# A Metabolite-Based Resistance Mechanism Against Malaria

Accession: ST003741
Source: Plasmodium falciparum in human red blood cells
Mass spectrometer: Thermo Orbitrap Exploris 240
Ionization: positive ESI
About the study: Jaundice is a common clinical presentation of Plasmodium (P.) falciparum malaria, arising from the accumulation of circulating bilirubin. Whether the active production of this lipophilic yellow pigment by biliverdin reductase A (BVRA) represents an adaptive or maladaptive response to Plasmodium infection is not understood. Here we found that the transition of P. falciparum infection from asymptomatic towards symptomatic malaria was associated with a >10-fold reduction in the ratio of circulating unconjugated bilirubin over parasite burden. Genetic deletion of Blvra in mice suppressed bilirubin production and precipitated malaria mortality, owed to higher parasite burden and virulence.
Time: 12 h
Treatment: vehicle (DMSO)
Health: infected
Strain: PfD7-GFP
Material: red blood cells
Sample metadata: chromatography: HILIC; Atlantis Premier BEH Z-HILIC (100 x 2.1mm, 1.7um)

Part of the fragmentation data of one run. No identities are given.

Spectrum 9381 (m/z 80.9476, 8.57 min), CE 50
(56.912, 0.033)
(80.948, 1.000)

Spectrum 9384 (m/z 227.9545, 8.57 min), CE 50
(86.161, 0.056)
(90.977, 1.000)
(91.980, 0.425)
(94.606, 0.051)
(96.594, 0.055)
(218.160, 0.053)

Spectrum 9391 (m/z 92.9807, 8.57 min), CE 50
(55.037, 0.795)
(55.929, 0.760)
(55.969, 0.814)
(65.904, 1.000)
(66.070, 0.815)
(71.879, 0.873)
(73.061, 0.872)
(78.005, 0.809)

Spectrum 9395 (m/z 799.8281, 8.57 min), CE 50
(90.977, 1.000)
(226.950, 0.662)
(367.872, 0.588)
(517.269, 0.558)
(624.996, 0.605)

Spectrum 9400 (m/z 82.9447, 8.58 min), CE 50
(42.034, 1.000)
(50.131, 0.045)
(82.945, 0.287)

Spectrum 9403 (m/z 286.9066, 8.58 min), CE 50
(64.459, 0.326)
(69.145, 0.343)
(69.772, 0.344)
(80.778, 0.422)
(82.945, 1.000)
(94.852, 0.325)
(99.781, 0.319)
(228.424, 0.317)
(236.851, 0.306)

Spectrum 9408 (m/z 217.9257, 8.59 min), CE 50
(54.101, 0.515)
(68.234, 0.510)
(68.580, 0.603)
(71.729, 0.477)
(73.802, 0.478)
(80.948, 1.000)
(154.804, 0.565)

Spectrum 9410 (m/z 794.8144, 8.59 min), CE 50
(322.497, 0.817)
(417.336, 1.000)
(522.633, 0.870)

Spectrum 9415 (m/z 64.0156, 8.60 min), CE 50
(46.105, 0.095)
(48.852, 0.120)
(55.678, 0.103)
(64.016, 1.000)

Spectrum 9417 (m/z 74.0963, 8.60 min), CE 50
(46.065, 0.120)
(74.096, 1.000)

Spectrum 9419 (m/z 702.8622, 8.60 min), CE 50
(90.977, 1.000)
(158.964, 0.469)
(226.951, 0.852)

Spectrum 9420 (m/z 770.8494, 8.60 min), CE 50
(90.976, 1.000)
(158.964, 0.464)
(226.951, 0.960)
(294.943, 0.046)
(362.923, 0.073)
